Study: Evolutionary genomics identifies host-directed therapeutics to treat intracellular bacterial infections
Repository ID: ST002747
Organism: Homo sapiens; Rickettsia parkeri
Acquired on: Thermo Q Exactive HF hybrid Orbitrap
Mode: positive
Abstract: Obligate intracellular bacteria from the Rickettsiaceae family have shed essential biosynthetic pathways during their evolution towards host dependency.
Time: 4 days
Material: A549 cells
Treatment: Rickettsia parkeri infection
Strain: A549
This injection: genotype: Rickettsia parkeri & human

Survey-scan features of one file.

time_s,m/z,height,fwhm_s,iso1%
82,135.117,8.3e5,2,-
82,372.274,8.0e5,2,-
82,370.258,8.0e5,1,-
82,167.107,8.0e5,2,-
82,153.127,7.4e5,2,-
82,115.075,6.9e5,2,-
82,125.096,6.6e5,3,-
82,185.117,6.6e5,2,-
82,226.128,6.4e5,2,-
82,95.085,6.1e5,2,-
82,101.060,6.1e5,2,-
82,142.086,5.5e5,2,-
82,227.128,5.5e5,1,-
82,128.107,5.5e5,2,-
82,317.211,5.4e5,2,-
82,306.155,5.3e5,2,-
82,328.233,5.3e5,2,-
82,183.102,4.9e5,2,-
82,169.122,4.6e5,3,-
82,320.170,4.5e5,2,-
82,91.054,4.5e5,3,-
82,139.075,4.3e5,2,-
82,141.091,4.3e5,2,-
82,205.143,4.0e5,2,-
82,109.101,3.9e5,3,-
82,181.122,3.8e5,2,-
82,306.191,3.7e5,4,-
82,304.176,3.7e5,1,-
82,290.160,3.5e5,2,-
82,144.065,3.3e5,2,-
82,254.160,3.2e5,2,-
82,334.186,3.1e5,2,-
82,368.425,2.6e6,2,-
82,335.127,2.3e6,2,-
82,190.126,2.2e6,2,-
82,333.039,1.9e6,1,-
82,60.045,1.8e6,19,-
82,332.181,1.7e6,2,-
82,281.095,1.7e6,2,-
82,229.118,1.7e6,2,-
82,116.082,1.7e6,2,-
82,174.112,1.6e6,2,-
82,165.112,1.6e6,2,-
82,246.152,1.5e6,2,-
82,156.102,1.5e6,2,-
82,335.221,1.4e6,2,-
82,247.129,1.3e6,1,-
82,260.168,1.3e6,2,-
82,158.117,1.1e6,2,-
82,374.065,9.7e5,2,-
82,86.060,9.5e5,2,-
82,327.201,9.1e5,2,-
82,270.154,8.7e5,2,-
82,160.133,8.5e5,2,-
82,314.180,8.3e5,2,-
82,155.107,5.6e5,2,-
82,143.107,4.7e5,2,-
82,72.044,4.4e5,4,-
82,253.128,3.9e5,2,-
82,304.891,3.5e5,2,-
82,182.938,2.7e5,5,-
83,217.104,2.8e6,2,-
83,177.112,2.6e6,2,-
83,718.573,2.6e6,2,50
83,200.996,2.5e6,2,-
83,786.600,2.4e6,2,48
83,564.359,1.8e6,2,30
83,334.143,1.7e6,2,-
83,258.279,1.7e6,2,-
83,704.522,1.6e6,2,51
83,746.604,1.3e6,2,56
83,608.384,1.2e6,2,-
83,233.113,1.1e6,2,-
83,370.368,1.1e6,2,-
83,379.248,1.1e6,2,-
83,185.201,1.1e6,2,-
83,652.411,8.5e5,2,-
83,784.584,8.2e5,2,-
83,716.558,8.0e5,2,-
83,162.112,5.9e5,2,-
83,120.065,5.6e5,2,-
83,182.997,5.5e5,4,-
83,312.362,5.4e5,2,-
83,271.077,4.8e5,2,-
83,335.039,3.7e5,2,-
83,109.022,2.6e6,5,-
83,730.537,2.2e6,2,43
83,214.253,1.2e6,2,-
83,401.262,1.2e6,2,-
83,98.014,1.2e6,4,-
83,342.336,1.0e6,2,-
83,744.589,9.8e5,2,48
83,720.588,9.5e5,2,41
83,357.235,8.1e5,2,62
83,149.079,7.9e5,1,-
83,423.274,7.9e5,2,42
83,692.558,7.0e5,2,-
83,72.937,6.2e5,8,-
83,756.552,5.6e5,2,-
83,678.506,5.5e5,3,-
